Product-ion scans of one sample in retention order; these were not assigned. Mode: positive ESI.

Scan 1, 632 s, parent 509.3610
peaks <- data.frame(MZ = c(509.363, 397.236, 149.026, 397.286, 184.895, 118.105, 469.364, 173.104, 220.159, 109.066, 507.482, 397.349, 270.818, 398.240, 322.148, 393.274, 396.220, 265.103, 443.330, 181.135, 202.217, 168.947, 469.329, 173.072, 360.139, 371.164, 255.276, 176.064),
  h = c(9999, 4077, 1077, 1025, 871, 833, 833, 820, 782, 731, 731, 705, 692, 692, 679, 666, 666, 641, 641, 628, 615, 602, 602, 590, 590, 590, 551, 538))

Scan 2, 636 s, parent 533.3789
peaks <- data.frame(MZ = c(282.278, 533.381, 378.302, 266.178, 379.305, 265.183, 531.384, 531.476, 299.312, 281.293, 139.097, 211.129, 278.980, 380.304, 139.078, 162.054, 221.195, 159.137, 226.004, 376.275, 499.006, 192.173, 210.117, 489.227, 505.685, 108.989, 158.964, 172.032),
  h = c(9999, 4943, 2912, 2312, 2142, 1730, 1598, 1598, 1522, 1390, 1372, 1316, 1222, 1222, 1184, 1128, 1128, 1090, 1053, 1053, 1053, 1015, 1015, 1015, 1015, 996, 996, 996))

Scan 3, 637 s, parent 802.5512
peaks <- data.frame(MZ = c(802.550, 741.531, 321.173, 309.096, 215.152, 332.750, 589.357, 689.412, 745.473, 247.102, 634.186, 377.159, 271.173, 184.073, 336.197, 581.224, 291.087, 434.192, 449.298, 560.521, 737.976, 87.044, 597.876, 691.442, 311.116, 483.257, 575.468, 799.495),
  h = c(9999, 4469, 3805, 2980, 2317, 2283, 2251, 2251, 2251, 2151, 2085, 2018, 1986, 1953, 1953, 1953, 1919, 1919, 1919, 1887, 1854, 1820, 1820, 1820, 1787, 1787, 1787, 1787))

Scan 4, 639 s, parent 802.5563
peaks <- data.frame(MZ = c(802.557, 440.240, 175.130, 311.118, 741.535, 206.137, 479.254, 287.178, 339.145, 409.171, 746.490, 391.257, 337.967, 166.098, 252.165, 597.877, 90.978, 203.135, 367.166, 336.201, 291.084, 742.531, 306.120, 800.536, 87.047, 132.101, 321.143, 630.394),
  h = c(9999, 4763, 3792, 3187, 2752, 2649, 2649, 2582, 2582, 2549, 2549, 2449, 2415, 2348, 2348, 2281, 2214, 2214, 2214, 2181, 2147, 2147, 2114, 2114, 2080, 2080, 2080, 2080))

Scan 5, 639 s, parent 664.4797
peaks <- data.frame(MZ = c(664.484, 552.354, 440.225, 553.350, 380.214, 260.126, 290.209, 662.474, 492.326, 510.577, 538.587, 551.303, 508.362, 87.043, 352.226, 396.237, 438.937, 194.091, 390.268, 381.225, 661.010, 283.259, 395.409, 449.259, 508.431, 262.147, 316.190, 530.381),
  h = c(9999, 5200, 2534, 2254, 2146, 1406, 1345, 1345, 1030, 1030, 1006, 982, 909, 885, 885, 885, 873, 861, 848, 812, 812, 800, 800, 788, 788, 776, 776, 776))

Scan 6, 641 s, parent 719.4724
peaks <- data.frame(MZ = c(719.477, 716.517, 267.085, 221.083, 609.351, 285.102, 607.334, 214.183, 265.072, 659.455, 177.091, 206.140, 715.536, 197.197, 662.476, 233.162, 237.076, 336.217, 266.838, 413.273, 280.125, 344.907, 458.296, 676.960, 118.089, 223.196, 648.958, 249.085),
  h = c(9999, 8407, 4406, 4101, 3525, 3254, 3152, 2812, 2712, 2678, 2575, 2541, 2373, 2339, 2237, 2169, 2169, 2135, 2102, 2102, 2068, 2068, 2068, 2068, 2033, 2033, 2033, 1999))

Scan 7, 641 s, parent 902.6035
peaks <- data.frame(MZ = c(902.597, 215.144, 223.143, 899.601, 900.576, 291.280, 434.016, 536.860, 323.312, 423.208, 175.136, 553.388, 571.087, 825.611, 295.143, 317.207, 403.211, 598.404, 456.519, 684.689, 429.307, 358.168, 607.317, 296.165, 506.264, 900.648, 343.075, 458.271),
  h = c(9999, 2386, 1439, 1326, 1269, 1155, 1155, 1155, 1117, 1117, 1099, 1042, 1042, 1042, 1023, 985, 985, 985, 966, 966, 947, 928, 928, 909, 909, 909, 890, 890))

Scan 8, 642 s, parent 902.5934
peaks <- data.frame(MZ = c(902.592, 309.123, 406.183, 900.586, 564.250, 293.212, 855.548, 609.413, 501.296, 790.462, 480.944, 735.434, 900.698, 400.730, 563.401, 563.226, 263.128, 287.188, 325.197, 825.568, 655.357, 900.889, 410.757, 196.009, 312.040, 815.557, 248.883, 465.202),
  h = c(9999, 1299, 1267, 1189, 1127, 1033, 923, 876, 861, 861, 845, 829, 829, 814, 798, 782, 735, 735, 735, 735, 720, 720, 704, 688, 688, 688, 673, 673))

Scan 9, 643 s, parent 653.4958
peaks <- data.frame(MZ = c(653.494, 650.461, 282.287, 650.541, 651.475, 162.046, 117.110, 389.344, 499.238, 651.414, 288.243, 318.203, 249.169, 363.211, 469.323, 493.242, 215.164, 584.507, 587.423, 293.870, 117.095, 520.336, 249.068, 371.237, 250.252, 283.263, 355.328, 465.403),
  h = c(9999, 1483, 1433, 1117, 1083, 1050, 1033, 983, 983, 950, 933, 933, 917, 900, 900, 900, 883, 883, 850, 833, 817, 817, 783, 783, 767, 767, 767, 767))

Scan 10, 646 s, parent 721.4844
peaks <- data.frame(MZ = c(721.486, 719.472, 267.088, 249.074, 239.099, 661.470, 719.543, 287.111, 221.081, 718.429, 265.068, 497.272, 283.078, 659.436, 341.202, 146.164, 145.061, 563.373, 237.078, 286.104, 118.089, 285.098, 547.318, 703.409, 277.147, 295.149, 332.182, 268.088),
  h = c(9999, 3911, 2082, 1940, 1427, 1349, 915, 907, 883, 844, 796, 686, 670, 631, 568, 552, 528, 513, 505, 505, 489, 489, 489, 489, 481, 481, 481, 473))

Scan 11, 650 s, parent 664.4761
peaks <- data.frame(MZ = c(664.476, 662.493, 552.351, 553.356, 436.269, 380.198, 438.237, 550.373, 278.139, 551.385, 334.197, 452.288, 496.298, 324.135, 510.561, 554.399, 306.131, 538.590, 336.209, 446.322, 507.333, 261.132, 131.105, 586.598, 253.017, 226.943, 533.342, 622.391),
  h = c(9999, 8793, 2761, 1710, 1422, 1357, 1255, 1199, 1134, 1097, 892, 836, 836, 827, 799, 771, 725, 725, 715, 715, 679, 669, 651, 651, 641, 622, 613, 613))

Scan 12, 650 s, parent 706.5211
peaks <- data.frame(MZ = c(706.520, 594.397, 703.513, 482.270, 702.507, 595.393, 370.150, 186.125, 306.129, 483.276, 590.381, 645.458, 704.513, 418.261, 324.141, 65.932, 436.264, 133.116, 251.090, 551.347, 596.405, 215.146, 464.272, 589.423, 288.735, 208.107, 226.956, 232.135),
  h = c(9999, 3335, 2339, 2145, 1437, 1256, 989, 967, 924, 924, 823, 794, 787, 664, 643, 628, 621, 585, 585, 585, 563, 534, 527, 527, 520, 513, 513, 505))

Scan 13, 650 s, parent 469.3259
peaks <- data.frame(MZ = c(109.103, 184.900, 246.074, 198.978, 301.214, 329.746, 339.195, 282.978, 148.035, 355.245, 357.955, 466.492, 469.322, 467.206, 257.148, 265.082, 284.847, 381.354, 211.002, 321.988, 355.076, 210.255, 212.234, 466.539, 466.341, 408.354, 413.318, 342.973),
  h = c(9999, 7951, 7692, 7439, 7309, 7051, 7051, 6797, 6668, 6668, 6668, 6538, 6285, 6156, 5770, 5514, 5514, 5385, 5129, 5129, 5129, 5000, 5000, 4873, 4361, 4102, 4102, 3846))

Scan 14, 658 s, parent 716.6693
peaks <- data.frame(MZ = c(716.672, 335.292, 519.482, 166.134, 336.300, 603.526, 279.219, 473.900, 391.370, 714.524, 463.184, 372.334, 447.429, 221.126, 266.197, 307.075, 473.367, 203.085, 151.108, 583.517, 195.190, 354.256, 258.160, 425.364, 175.098, 196.069, 206.116, 207.211),
  h = c(9999, 4045, 2712, 2483, 2253, 2253, 2230, 1908, 1793, 1678, 1540, 1517, 1517, 1471, 1471, 1471, 1471, 1448, 1426, 1426, 1379, 1379, 1356, 1356, 1310, 1310, 1310, 1310))

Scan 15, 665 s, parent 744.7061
peaks <- data.frame(MZ = c(744.709, 742.696, 632.556, 195.046, 308.217, 213.124, 520.406, 630.538, 633.553, 684.684, 162.157, 99.103, 211.152, 218.204, 382.309, 741.551, 127.107, 332.670, 634.561, 105.093, 187.195, 262.208, 563.487, 206.141, 564.487, 432.395, 587.543, 741.730),
  h = c(9999, 1197, 989, 873, 750, 712, 621, 615, 582, 504, 498, 492, 492, 453, 453, 453, 446, 420, 414, 407, 407, 407, 407, 401, 401, 395, 395, 395))

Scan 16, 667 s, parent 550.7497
peaks <- data.frame(MZ = c(550.753, 379.347, 123.860, 315.145, 436.197, 263.216, 183.985, 314.263, 176.105, 530.956, 185.019, 245.036, 363.265, 302.194, 313.242, 515.742, 283.072, 395.160, 243.151, 384.971, 491.411, 547.469, 282.340, 339.056, 136.101, 413.059, 421.397, 477.335),
  h = c(9999, 1510, 1418, 1418, 1418, 1396, 1282, 1236, 1190, 1190, 1167, 1167, 1144, 1121, 1121, 1099, 1075, 1053, 1030, 1030, 1030, 1030, 1007, 1007, 984, 984, 984, 984))

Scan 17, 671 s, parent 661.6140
peaks <- data.frame(MZ = c(661.614, 478.423, 477.425, 658.642, 549.459, 288.294, 489.427, 658.708, 550.484, 659.651, 406.400, 193.166, 479.418, 552.528, 295.250, 312.229, 359.298, 377.283, 255.999, 479.949, 173.110, 225.085, 259.227, 176.102, 286.353, 412.394, 455.431, 335.285),
  h = c(9999, 2206, 1404, 1046, 837, 793, 785, 776, 715, 680, 663, 627, 627, 610, 593, 593, 593, 593, 549, 540, 532, 532, 523, 514, 514, 506, 506, 497))

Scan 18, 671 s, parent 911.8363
peaks <- data.frame(MZ = c(911.836, 909.784, 649.605, 193.094, 160.062, 852.776, 662.603, 433.337, 511.835, 711.116, 397.325, 440.376, 360.297, 358.285, 176.068, 635.601, 313.274, 388.329, 745.680, 438.316, 605.091, 842.750, 296.230, 416.320, 647.582, 227.004, 563.598, 576.246),
  h = c(9999, 2658, 2522, 1659, 1637, 1614, 1455, 1432, 1432, 1432, 1409, 1409, 1387, 1363, 1340, 1340, 1318, 1273, 1205, 1182, 1182, 1159, 1136, 1136, 1114, 1091, 1091, 1091))

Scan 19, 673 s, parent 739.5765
peaks <- data.frame(MZ = c(308.148, 309.156, 280.156, 684.515, 269.107, 234.145, 682.497, 736.457, 290.137, 326.157, 251.090, 569.356, 211.058, 278.143, 737.486, 639.384, 288.121, 262.142, 244.132, 572.388, 175.133, 631.384, 736.471, 312.050, 630.401, 737.523, 187.076, 198.970),
  h = c(9999, 3286, 2715, 2522, 2507, 2340, 2229, 2201, 2158, 2062, 2005, 1504, 1393, 1379, 1365, 1351, 1308, 1225, 1211, 1197, 1114, 1114, 1086, 1031, 1031, 1017, 1003, 1003))

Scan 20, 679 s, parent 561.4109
peaks <- data.frame(MZ = c(449.290, 561.410, 559.382, 559.516, 450.290, 559.457, 175.039, 515.315, 559.257, 158.969, 90.976, 450.249, 220.023, 167.037, 418.778, 286.949, 399.232, 437.176, 308.902, 209.076, 283.180, 450.958, 469.323, 82.944, 442.203, 159.968, 519.318, 327.327),
  h = c(9999, 7465, 6874, 3962, 3664, 3449, 3208, 2452, 1778, 1752, 1698, 1698, 1671, 1644, 1617, 1564, 1564, 1564, 1537, 1510, 1510, 1510, 1510, 1482, 1455, 1428, 1428, 1401))

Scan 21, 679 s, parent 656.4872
peaks <- data.frame(MZ = c(656.486, 225.075, 477.318, 544.360, 546.370, 216.924, 432.240, 229.078, 169.048, 289.235, 388.247, 545.379, 288.235, 162.049, 201.234, 226.084, 398.324, 319.235, 485.354, 197.085, 292.301, 169.117, 176.063, 264.149, 333.136, 322.125, 184.071, 234.170),
  h = c(9999, 5053, 4096, 3159, 2224, 1850, 1684, 1642, 1517, 1455, 1455, 1393, 1330, 1310, 1310, 1310, 1268, 1247, 1247, 1227, 1227, 1206, 1206, 1206, 1185, 1164, 1143, 1143))

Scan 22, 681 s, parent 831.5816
peaks <- data.frame(MZ = c(831.578, 829.598, 828.558, 829.562, 334.167, 339.142, 295.118, 827.608, 151.052, 609.140, 770.553, 104.108, 352.177, 767.495, 288.174, 491.135, 637.533, 362.916, 419.267, 307.186, 137.109, 368.703, 131.042, 365.181, 374.174, 380.996, 403.215, 305.172),
  h = c(9999, 7111, 6930, 6595, 4469, 3161, 3069, 2157, 2096, 2067, 2067, 2036, 2006, 2006, 1884, 1854, 1854, 1824, 1824, 1793, 1763, 1702, 1672, 1672, 1672, 1672, 1672, 1641))

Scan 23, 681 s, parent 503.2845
peaks <- data.frame(MZ = c(503.286, 162.052, 457.284, 371.162, 501.328, 312.034, 100.110, 163.152, 134.026, 216.918, 399.241, 458.285, 242.289, 393.167, 404.229, 184.892, 403.730, 443.417, 242.843, 329.197, 437.235, 109.004, 163.000, 244.967, 400.227, 283.150, 500.510, 175.036),
  h = c(9999, 2397, 1803, 1763, 1742, 1557, 1413, 1413, 1373, 1373, 1332, 1332, 1311, 1188, 1188, 1025, 1025, 1025, 984, 984, 984, 963, 963, 922, 922, 901, 881, 840))

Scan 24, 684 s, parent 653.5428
peaks <- data.frame(MZ = c(544.358, 264.120, 432.234, 262.107, 176.068, 225.073, 280.117, 545.354, 190.117, 650.467, 281.121, 282.130, 393.241, 207.060, 263.104, 546.376, 192.137, 150.087, 302.095, 433.240, 320.118, 218.115, 226.079, 236.122, 370.231, 288.251, 416.223, 239.227),
  h = c(9999, 7431, 4336, 3396, 1556, 1548, 1531, 1363, 1355, 1205, 1143, 1108, 1091, 985, 871, 853, 827, 809, 782, 712, 704, 677, 677, 651, 633, 624, 624, 615))

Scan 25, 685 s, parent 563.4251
peaks <- data.frame(MZ = c(563.425, 561.329, 561.406, 451.297, 310.312, 452.298, 282.282, 449.284, 319.162, 516.304, 425.257, 309.320, 176.062, 457.272, 369.373, 364.955, 258.978, 204.058, 296.834, 107.971, 226.948, 493.383, 427.252, 515.315, 515.142, 516.420, 185.890, 193.116),
  h = c(9999, 3164, 2164, 1836, 1672, 1573, 1476, 1246, 1229, 1229, 1213, 1180, 1099, 1099, 1082, 1049, 1033, 1016, 1000, 967, 967, 967, 951, 934, 918, 918, 901, 869))

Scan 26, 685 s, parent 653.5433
peaks <- data.frame(MZ = c(264.122, 544.359, 265.127, 262.108, 432.233, 282.132, 545.365, 546.373, 225.075, 207.066, 190.119, 380.314, 216.921, 216.106, 434.248, 243.084, 264.169, 651.549, 433.238, 95.862, 192.138, 78.001, 262.151, 363.017, 49.927, 601.438, 605.360, 547.369),
  h = c(9999, 7372, 2444, 2423, 2263, 1913, 1806, 1775, 1721, 1540, 1434, 1424, 1200, 1147, 1137, 1116, 1031, 882, 850, 818, 797, 786, 786, 765, 754, 744, 744, 733))

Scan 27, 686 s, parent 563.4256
peaks <- data.frame(MZ = c(563.426, 451.303, 561.321, 310.311, 561.444, 561.394, 158.964, 339.178, 452.307, 516.330, 560.515, 283.286, 282.275, 134.019, 451.198, 515.329, 176.069, 216.923, 560.396, 244.848, 560.803, 371.038, 384.655, 450.961, 371.169, 494.381, 194.077, 519.334),
  h = c(9999, 4758, 4741, 2749, 2527, 2389, 2319, 2027, 1976, 1719, 1700, 1666, 1529, 1323, 1168, 1168, 1083, 1083, 1083, 1065, 1065, 1031, 1031, 1014, 980, 962, 945, 945))

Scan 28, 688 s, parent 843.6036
peaks <- data.frame(MZ = c(843.603, 783.579, 784.587, 193.128, 761.597, 782.571, 185.191, 785.583, 630.871, 216.920, 362.162, 327.160, 118.095, 809.691, 261.171, 364.161, 163.144, 437.982, 641.919, 729.382, 837.232, 145.094, 840.917, 230.141, 418.260, 453.887, 582.874, 246.855),
  h = c(9999, 3545, 1780, 1255, 1089, 1007, 993, 980, 965, 951, 951, 938, 911, 882, 869, 855, 828, 828, 828, 828, 828, 814, 800, 786, 786, 786, 786, 773))

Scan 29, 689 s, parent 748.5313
peaks <- data.frame(MZ = c(748.532, 688.513, 745.545, 744.544, 689.511, 666.532, 554.407, 251.090, 576.387, 746.545, 252.097, 667.531, 636.405, 516.344, 422.222, 195.003, 228.089, 574.401, 471.349, 205.093, 507.412, 442.307, 538.476, 632.418, 577.422, 508.985, 552.360, 554.331),
  h = c(9999, 2617, 2490, 1404, 1372, 1271, 1150, 991, 972, 934, 769, 756, 712, 648, 604, 597, 597, 553, 534, 489, 476, 464, 457, 457, 451, 445, 445, 445))

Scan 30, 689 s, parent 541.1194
peaks <- data.frame(MZ = c(541.118, 282.277, 417.034, 475.154, 252.961, 162.915, 281.054, 527.247, 418.031, 176.034, 539.390, 241.092, 185.075, 493.316, 283.050, 283.902, 347.962, 471.357, 226.947, 399.259, 371.241, 253.888, 209.075, 302.057, 323.099, 299.053, 301.066, 317.202),
  h = c(9999, 4306, 1824, 1626, 1604, 1582, 1560, 1538, 1494, 1472, 1450, 1384, 1318, 1296, 1274, 1274, 1252, 1230, 1208, 1208, 1164, 1142, 1077, 1077, 1077, 1055, 1055, 1055))

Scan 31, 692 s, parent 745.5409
peaks <- data.frame(MZ = c(688.514, 742.524, 666.526, 743.534, 211.059, 207.134, 745.541, 195.000, 264.194, 424.272, 251.093, 442.275, 312.146, 554.407, 702.414, 570.383, 684.518, 208.036, 683.500, 218.152, 424.406, 669.403, 488.301, 689.524, 225.204, 237.152, 578.458, 609.399),
  h = c(9999, 4843, 4623, 3932, 3110, 2578, 2578, 2221, 2177, 2111, 2088, 2022, 1999, 1934, 1866, 1845, 1755, 1733, 1689, 1577, 1577, 1555, 1533, 1533, 1511, 1511, 1511, 1466))

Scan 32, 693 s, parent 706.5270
peaks <- data.frame(MZ = c(706.522, 438.287, 548.402, 362.203, 184.888, 550.407, 436.268, 551.413, 418.252, 481.279, 440.285, 470.154, 176.068, 202.013, 226.952, 465.291, 595.405, 162.048, 234.075, 604.454, 170.925, 262.107, 517.564, 397.224, 594.395, 159.139, 312.300, 315.201),
  h = c(9999, 3408, 2741, 2358, 2318, 1653, 1572, 1553, 1330, 1330, 1290, 1290, 1271, 1271, 1189, 1169, 1149, 1129, 1129, 1129, 1109, 1109, 1109, 1089, 1089, 1069, 1069, 1069))

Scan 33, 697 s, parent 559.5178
peaks <- data.frame(MZ = c(559.517, 515.316, 557.429, 213.008, 557.493, 158.070, 176.073, 117.088, 474.404, 226.954, 296.893, 519.302, 295.186, 241.138, 262.129, 287.002, 184.983, 303.114, 144.883, 338.164, 259.106, 439.951, 316.098, 499.223, 239.022, 449.349, 457.274, 556.461),
  h = c(9999, 5313, 4856, 4113, 3942, 3543, 3428, 3372, 3372, 3315, 3199, 3199, 3086, 3028, 3028, 3028, 2915, 2915, 2858, 2687, 2629, 2629, 2514, 2457, 2343, 2343, 2343, 2343))

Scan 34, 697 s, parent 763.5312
peaks <- data.frame(MZ = c(763.529, 761.519, 291.136, 249.109, 423.268, 501.345, 130.158, 87.045, 409.183, 145.080, 346.173, 225.112, 464.122, 348.971, 525.345, 273.190, 651.395, 759.595, 496.815, 757.556, 101.099, 254.113, 533.322, 335.217, 566.529, 619.391, 132.097, 186.123),
  h = c(9999, 4477, 1848, 1730, 1659, 1588, 1564, 1540, 1540, 1516, 1445, 1351, 1351, 1327, 1327, 1279, 1279, 1279, 1256, 1256, 1232, 1208, 1208, 1185, 1185, 1185, 1161, 1161))

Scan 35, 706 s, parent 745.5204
peaks <- data.frame(MZ = c(745.525, 743.515, 306.211, 743.556, 378.334, 264.155, 574.376, 103.053, 551.522, 552.470, 157.122, 195.006, 310.147, 404.264, 633.407, 495.259, 190.164, 607.394, 288.686, 273.154, 467.202, 487.348, 573.398, 437.284, 313.380, 309.130, 334.159, 576.428),
  h = c(9999, 1922, 1765, 1651, 1516, 1471, 1380, 1357, 1335, 1335, 1312, 1244, 1244, 1244, 1244, 1222, 1199, 1199, 1177, 1153, 1108, 1086, 1086, 1063, 973, 905, 905, 905))

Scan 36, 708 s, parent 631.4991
peaks <- data.frame(MZ = c(586.440, 530.376, 474.314, 587.445, 475.315, 531.381, 556.614, 629.307, 532.380, 628.760, 628.575, 283.164, 474.268, 429.122, 586.390, 499.497, 418.261, 449.200, 587.507, 601.471, 573.517, 530.472, 586.135, 629.417, 628.286, 351.305, 476.309, 629.123),
  h = c(9999, 7270, 6596, 4587, 4482, 3847, 1670, 1565, 1459, 1395, 1332, 1311, 1289, 1205, 1205, 1163, 972, 951, 951, 951, 888, 867, 867, 867, 846, 825, 825, 825))

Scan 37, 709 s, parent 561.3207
peaks <- data.frame(MZ = c(561.322, 559.383, 515.313, 104.052, 90.978, 517.220, 501.373, 559.005, 559.515, 558.449, 343.047, 163.050, 557.908, 267.258, 558.667, 503.291, 516.316, 283.252, 402.008, 309.285, 311.292, 558.502, 310.319, 559.287, 447.341, 327.145, 453.954, 371.240),
  h = c(9999, 8905, 2778, 1488, 1466, 1334, 1291, 1291, 1291, 1203, 1160, 1138, 1138, 1094, 1072, 1028, 1028, 984, 984, 962, 962, 941, 897, 897, 853, 831, 809, 766))

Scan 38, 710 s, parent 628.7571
peaks <- data.frame(MZ = c(586.432, 371.244, 530.372, 587.436, 215.140, 588.436, 186.118, 437.765, 626.909, 81.041, 355.087, 625.907, 428.275, 474.315, 418.235, 545.356, 149.074, 162.064, 267.151, 200.951, 226.953, 390.249, 175.138, 218.921, 563.564, 256.161, 500.298, 505.340),
  h = c(9999, 2568, 2154, 1795, 1526, 1526, 1454, 1257, 1149, 1131, 1131, 1095, 1059, 1059, 1023, 1005, 987, 987, 987, 969, 969, 969, 951, 951, 934, 915, 915, 915))

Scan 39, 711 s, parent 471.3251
peaks <- data.frame(MZ = c(471.326, 287.173, 469.367, 176.067, 252.903, 297.252, 469.301, 186.869, 307.124, 292.990, 311.154, 305.972, 325.206, 369.220, 301.355, 198.969, 264.975, 309.309, 286.261, 216.919, 221.132, 450.082, 428.155),
  h = c(9999, 1991, 1814, 1327, 1217, 1128, 1128, 1084, 1084, 1062, 995, 973, 973, 951, 907, 840, 774, 774, 730, 708, 686, 663, 641))

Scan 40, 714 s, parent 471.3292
peaks <- data.frame(MZ = c(471.329, 287.174, 134.021, 288.179, 186.902, 304.972, 251.209, 373.192, 133.001, 174.050, 469.309, 385.255, 301.169, 469.374, 333.044, 270.237, 80.948, 176.068, 66.909, 211.095, 341.293, 337.105, 344.130, 348.967, 267.096, 469.193, 237.987, 427.268),
  h = c(9999, 1946, 1744, 1633, 1343, 1319, 1252, 1252, 1230, 1230, 1230, 1208, 1163, 1119, 1096, 1029, 1006, 850, 806, 806, 806, 783, 760, 716, 693, 649, 582, 582))

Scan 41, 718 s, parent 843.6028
peaks <- data.frame(MZ = c(843.606, 783.584, 762.613, 840.546, 720.512, 200.132, 591.268, 258.166, 784.576, 177.108, 215.140, 280.233, 647.334, 482.168, 732.966, 175.138, 584.433, 323.293, 732.484, 820.592, 81.029, 89.049, 435.057, 650.397, 761.594, 336.936, 757.500, 432.920),
  h = c(9999, 2167, 1916, 1771, 1645, 1625, 1562, 1542, 1500, 1395, 1354, 1354, 1271, 1229, 1229, 1208, 1166, 1146, 1146, 1125, 1083, 1083, 1083, 1083, 1083, 1063, 1063, 1042))

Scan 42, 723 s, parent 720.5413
peaks <- data.frame(MZ = c(720.540, 608.413, 496.291, 609.418, 324.145, 548.392, 717.503, 436.272, 497.289, 226.951, 200.116, 384.163, 678.525, 202.208, 320.148, 195.003, 362.231, 433.791, 483.333, 549.397, 650.487, 437.283, 553.840, 329.236, 184.071, 590.121, 716.508, 281.206),
  h = c(9999, 3964, 2734, 1910, 1184, 870, 745, 682, 628, 619, 610, 610, 610, 583, 583, 574, 574, 574, 574, 574, 574, 565, 565, 556, 547, 547, 547, 538))

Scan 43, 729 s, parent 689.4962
peaks <- data.frame(MZ = c(689.500, 577.366, 578.383, 218.921, 687.431, 352.994, 577.463, 579.448, 165.130, 263.241, 627.566, 399.001, 466.257, 352.811, 400.213, 309.132, 491.023, 444.844, 452.867, 519.348, 579.364, 253.110, 302.845, 327.182, 345.175, 685.442, 421.270, 686.442),
  h = c(9999, 2385, 1639, 1368, 962, 948, 922, 867, 854, 826, 826, 813, 813, 799, 786, 772, 772, 745, 745, 745, 745, 732, 732, 732, 732, 732, 718, 718))

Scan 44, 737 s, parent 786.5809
peaks <- data.frame(MZ = c(786.581, 784.563, 226.947, 312.043, 376.166, 562.320, 236.147, 528.373, 279.147, 177.047, 223.061, 164.938, 118.088, 672.445, 386.852, 464.257, 657.845, 368.907, 190.940, 282.102, 170.053, 195.083, 784.706, 482.998, 589.456, 594.661, 678.447, 352.246),
  h = c(9999, 1937, 857, 712, 712, 628, 620, 567, 559, 528, 505, 498, 482, 482, 475, 475, 475, 467, 459, 459, 452, 452, 452, 436, 436, 436, 436, 429))

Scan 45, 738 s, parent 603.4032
peaks <- data.frame(MZ = c(603.402, 176.069, 601.396, 123.975, 187.111, 601.462, 313.051, 254.892, 310.195, 121.062, 133.104, 175.135, 242.947, 467.196, 333.061, 102.998, 226.961, 260.955, 351.941, 397.033, 560.966, 163.000, 338.946, 216.935, 230.038, 107.970, 162.051, 90.979),
  h = c(9999, 3178, 2055, 1776, 1728, 1472, 1449, 1378, 1378, 1355, 1332, 1262, 1262, 1238, 1215, 1191, 1191, 1191, 1191, 1191, 1191, 1168, 1168, 1145, 1145, 1098, 1098, 1075))

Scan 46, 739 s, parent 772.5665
peaks <- data.frame(MZ = c(772.569, 391.279, 335.217, 392.286, 226.949, 519.356, 424.261, 472.950, 770.612, 132.104, 312.046, 690.464, 360.430, 367.976, 336.933, 465.209, 459.276, 179.026, 539.402, 256.078, 372.160, 179.106, 238.064, 162.053, 194.123, 645.484, 421.045, 434.303),
  h = c(9999, 3471, 1676, 1120, 1001, 980, 870, 773, 773, 762, 729, 696, 674, 674, 664, 664, 653, 642, 642, 620, 620, 609, 609, 598, 598, 598, 587, 587))

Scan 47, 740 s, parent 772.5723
peaks <- data.frame(MZ = c(772.572, 335.220, 391.283, 336.225, 392.287, 691.514, 226.957, 425.284, 137.056, 534.316, 149.128, 364.930, 355.813, 156.137, 250.149, 553.331, 166.096, 366.337, 519.422, 297.038, 694.214, 194.130, 242.280, 368.203, 392.399, 194.998, 218.919, 263.913),
  h = c(9999, 4043, 3423, 1620, 1267, 1096, 1023, 1023, 853, 853, 828, 828, 816, 779, 767, 767, 755, 755, 755, 743, 731, 706, 706, 706, 695, 682, 682, 682))

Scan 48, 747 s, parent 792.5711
peaks <- data.frame(MZ = c(790.568, 789.547, 792.569, 617.409, 281.097, 788.608, 369.224, 218.925, 731.559, 279.099, 376.174, 730.542, 252.880, 322.126, 519.051, 571.020, 223.163, 259.203, 252.975, 86.099, 679.525, 729.547, 249.254, 381.256, 607.390, 297.096, 506.324, 445.261),
  h = c(9999, 7413, 4708, 2582, 2333, 1937, 1853, 1749, 1749, 1603, 1603, 1437, 1416, 1395, 1395, 1395, 1353, 1353, 1333, 1312, 1312, 1312, 1291, 1291, 1291, 1250, 1250, 1229))

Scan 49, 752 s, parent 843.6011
peaks <- data.frame(MZ = c(843.605, 226.949, 783.587, 227.207, 352.889, 203.065, 840.551, 157.119, 591.883, 571.274, 215.172, 417.216, 448.007, 340.112, 301.211, 369.878, 420.885, 470.990, 687.721, 319.149, 538.360, 312.040, 715.421, 800.969, 369.091, 674.946, 216.919, 526.968),
  h = c(9999, 3733, 1932, 1880, 1645, 1618, 1618, 1435, 1435, 1384, 1357, 1357, 1357, 1332, 1305, 1305, 1305, 1305, 1305, 1279, 1279, 1254, 1254, 1254, 1227, 1227, 1201, 1201))

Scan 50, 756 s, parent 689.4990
peaks <- data.frame(MZ = c(689.500, 577.374, 686.451, 465.256, 242.017, 683.114, 579.390, 239.058, 133.066, 297.162, 220.977, 241.074, 329.093, 459.337, 464.309, 158.966, 672.834, 578.378, 584.419, 633.490, 680.384, 616.834, 128.953, 183.212, 384.018, 580.391, 177.065, 428.110),
  h = c(9999, 1515, 732, 595, 545, 520, 501, 495, 438, 438, 432, 432, 426, 413, 407, 395, 395, 388, 388, 388, 388, 382, 370, 370, 370, 370, 357, 357))

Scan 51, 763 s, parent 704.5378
peaks <- data.frame(MZ = c(304.151, 322.161, 226.951, 434.289, 704.543, 350.156, 190.121, 286.143, 462.280, 305.154, 593.404, 323.165, 261.187, 322.080, 306.161, 332.201, 546.418, 479.277, 682.477, 547.419, 645.490, 235.292, 246.120, 293.302, 291.127, 276.166, 158.966, 270.971),
  h = c(9999, 9036, 7096, 6813, 5459, 5364, 4565, 4518, 2928, 2717, 2459, 2177, 2013, 1990, 1944, 1897, 1897, 1826, 1826, 1803, 1780, 1733, 1710, 1686, 1639, 1615, 1593, 1546))

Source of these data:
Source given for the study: Homo sapiens
Mass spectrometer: maXis
Preparation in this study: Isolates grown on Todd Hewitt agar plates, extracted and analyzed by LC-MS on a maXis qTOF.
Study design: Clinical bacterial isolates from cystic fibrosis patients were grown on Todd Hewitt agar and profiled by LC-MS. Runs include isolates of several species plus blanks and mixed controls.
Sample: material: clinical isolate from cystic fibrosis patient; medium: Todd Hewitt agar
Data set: CF Strains Todd Hewitt Agar
